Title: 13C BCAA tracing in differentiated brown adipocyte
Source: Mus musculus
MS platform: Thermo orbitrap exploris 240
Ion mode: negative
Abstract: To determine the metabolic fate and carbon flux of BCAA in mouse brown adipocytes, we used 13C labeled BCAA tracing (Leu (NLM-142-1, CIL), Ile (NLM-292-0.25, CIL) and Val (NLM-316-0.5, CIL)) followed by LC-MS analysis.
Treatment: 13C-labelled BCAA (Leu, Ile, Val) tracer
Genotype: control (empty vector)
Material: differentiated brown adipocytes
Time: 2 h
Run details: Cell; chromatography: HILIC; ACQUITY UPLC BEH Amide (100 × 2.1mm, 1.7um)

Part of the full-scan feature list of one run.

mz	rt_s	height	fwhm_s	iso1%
398.025	479	8.6e4	3	-
235.954	480	1.1e6	10	-
313.931	480	3.6e5	9	20
588.075	480	2.1e5	3	-
208.935	480	2.1e5	10	-
232.979	480	1.6e5	11	-
173.957	480	1.0e5	12	15
210.932	480	9.3e4	10	-
232.925	480	9.1e4	10	-
237.950	480	7.6e4	11	-
172.958	481	1.1e6	12	-
154.947	481	1.4e5	12	-
246.981	481	8.0e4	17	-
399.924	481	7.2e4	6	-
580.059	482	1.4e5	4	-
426.022	483	9.6e5	7	10
259.022	483	5.4e5	5	7
204.015	483	2.4e5	3	-
448.004	483	1.9e5	5	-
275.089	483	1.3e5	3	-
341.025	483	9.0e4	5	-
117.019	483	7.6e5	4	8
161.009	483	3.1e5	5	13
677.113	483	1.3e5	4	-
438.021	483	8.5e4	3	-
166.975	484	4.2e5	4	-
244.952	484	1.7e5	4	-
322.045	484	1.4e5	5	-
322.930	484	9.1e4	3	-
322.958	485	1.1e5	2	-
194.029	485	9.4e4	4	-
78.959	486	9.3e5	8	-
254.900	486	5.7e5	4	-
214.942	486	4.2e5	8	-
119.035	486	3.6e5	7	-
261.073	486	3.1e5	3	-
176.957	486	2.0e5	6	-
388.907	486	1.8e5	5	-
370.924	486	1.7e5	3	-
328.940	486	1.5e5	7	-
233.952	486	1.5e5	5	-
258.960	486	1.5e5	7	-
324.973	486	1.3e5	7	-
311.929	486	1.2e5	6	29
288.997	486	1.1e5	3	-
406.917	486	1.1e5	4	-
274.934	486	9.6e4	7	-
312.927	486	9.1e4	5	-
252.943	486	7.2e4	7	-
338.067	487	2.8e5	4	-
362.050	487	1.1e5	4	-
247.057	488	3.2e5	4	-
118.015	488	1.2e5	2	-
229.047	488	7.9e4	3	-
191.013	488	1.4e5	4	-
282.958	488	7.7e4	11	-
577.012	489	2.9e5	3	-
317.028	489	2.2e5	3	-
178.973	489	2.1e5	15	-
195.033	489	1.6e5	17	-
158.993	489	9.2e4	3	-
505.979	489	8.8e4	5	-
467.011	489	7.2e4	5	-
96.970	490	7.4e5	9	-
294.994	490	5.2e5	27	13
412.068	490	1.4e5	2	-
112.012	490	1.0e5	16	-
581.087	490	8.8e4	3	-
347.002	490	7.4e4	7	-
202.085	490	7.3e4	20	-
111.009	491	6.1e5	26	-
402.995	491	4.4e5	5	10
87.009	491	2.5e5	7	-
173.009	491	2.4e5	29	13
184.002	491	1.6e5	6	-
189.004	491	1.4e5	6	20
293.997	491	1.4e5	27	-
260.976	491	9.6e4	16	17
441.033	492	2.0e5	4	-
292.995	492	1.1e5	6	-
289.116	492	9.9e4	3	-
218.947	492	9.6e4	5	-
236.957	492	9.3e4	5	-
202.072	492	7.0e4	11	-
191.024	492	1.8e5	10	-
179.038	492	1.5e5	3	-
140.012	493	5.7e5	6	-
610.113	493	1.7e5	4	22
259.971	493	1.2e5	6	-
304.018	493	9.9e4	6	-
217.989	493	7.8e4	7	-
119.035	494	3.8e5	4	-
222.015	494	2.9e5	8	-
121.089	494	2.6e5	43	-
237.989	494	1.2e5	7	-
101.024	495	4.5e5	11	-
259.023	496	3.4e5	5	-
601.009	497	6.3e5	3	-
184.986	497	4.6e5	3	-
136.965	497	4.2e5	4	-
119.035	497	4.2e5	4	-
289.010	497	3.2e5	3	-
310.958	497	2.4e5	3	-
622.991	497	2.3e5	3	-
191.014	497	1.6e5	26	-
371.974	497	1.1e5	20	-
347.002	497	1.1e5	4	-
425.080	497	1.0e5	8	-
270.986	497	9.2e4	4	-
394.978	497	8.4e4	4	-
376.030	497	8.3e4	5	-
495.957	497	8.2e4	7	-
297.000	497	7.9e4	28	34
418.006	497	7.5e4	5	-
161.046	497	2.6e5	7	-
111.020	497	1.1e5	194	-
188.952	497	7.7e4	209	-
353.004	498	1.5e5	2	-
371.929	498	7.3e4	6	-
273.002	499	1.2e5	4	-
390.036	500	8.7e5	3	-
527.971	500	7.6e5	4	12
587.979	500	6.3e5	4	19
217.003	500	5.9e5	53	-
119.035	500	4.2e5	25	-
263.475	500	2.9e5	4	19
293.486	500	2.2e5	3	24
549.953	500	1.9e5	4	-
516.973	500	1.9e5	2	-
609.961	500	1.9e5	4	22
603.955	500	1.2e5	3	-
582.118	500	1.2e5	2	-
583.966	500	9.9e4	2	-
625.948	500	8.5e4	4	-
312.919	501	5.3e5	4	-
408.958	501	3.5e5	3	-
576.028	501	2.0e5	4	-
594.038	501	1.1e5	3	-
274.872	501	8.2e4	6	-
202.085	501	8.1e4	12	-
422.087	501	1.5e5	3	-
164.021	501	8.7e4	6	-
268.970	501	7.2e4	2	-
101.024	502	4.2e5	26	-
256.970	502	1.3e5	6	-
400.956	502	1.0e5	3	-
262.953	502	8.0e4	4	-
521.984	503	2.6e5	5	-
324.083	503	7.4e4	12	-
313.924	504	2.4e5	6	-
742.069	504	1.3e5	2	-
242.080	505	9.0e5	10	9
168.043	505	3.7e5	9	-
667.065	505	1.8e5	3	-
633.127	505	1.7e5	4	-
333.029	505	9.7e4	3	-
611.145	506	9.3e5	4	23
372.961	506	5.8e5	4	-
521.000	506	5.4e5	3	-
502.989	506	3.6e5	4	-
503.973	506	3.2e5	3	-
305.069	506	3.0e5	4	30
504.943	506	2.0e5	3	-
564.952	506	1.6e5	3	-
542.982	506	1.0e5	4	-
602.990	506	9.2e4	4	-
454.951	506	8.9e4	3	-
373.945	506	1.9e5	3	-
174.937	506	9.3e4	8	-
298.913	507	7.1e5	3	-
96.960	507	4.4e5	15	-
316.924	507	3.4e5	3	-
73.029	507	2.7e5	33	-
518.984	507	1.5e5	9	-
372.913	507	8.7e4	4	-
314.965	508	1.9e5	18	-
196.895	508	1.3e5	16	-
481.977	509	2.6e5	4	-
497.972	509	1.9e5	4	-
479.962	509	1.6e5	4	-
270.925	509	1.1e5	10	-
480.946	509	8.5e4	3	-
495.957	509	8.2e4	6	-
234.914	510	1.5e5	11	-
174.947	510	3.9e5	29	-
323.989	510	3.1e5	4	-
346.934	510	1.4e5	3	-
134.047	510	1.4e5	48	-
191.015	510	1.1e5	7	-
207.042	510	9.5e4	6	-
312.891	510	8.9e4	10	-
432.969	510	7.7e4	2	-
314.908	511	6.3e5	3	-
372.970	511	4.4e5	20	-
338.988	511	3.4e5	7	-
322.958	511	2.8e5	3	-
388.907	511	2.6e5	6	12
336.878	511	1.6e5	3	-
176.936	511	1.6e5	4	-
353.999	511	1.6e5	4	-
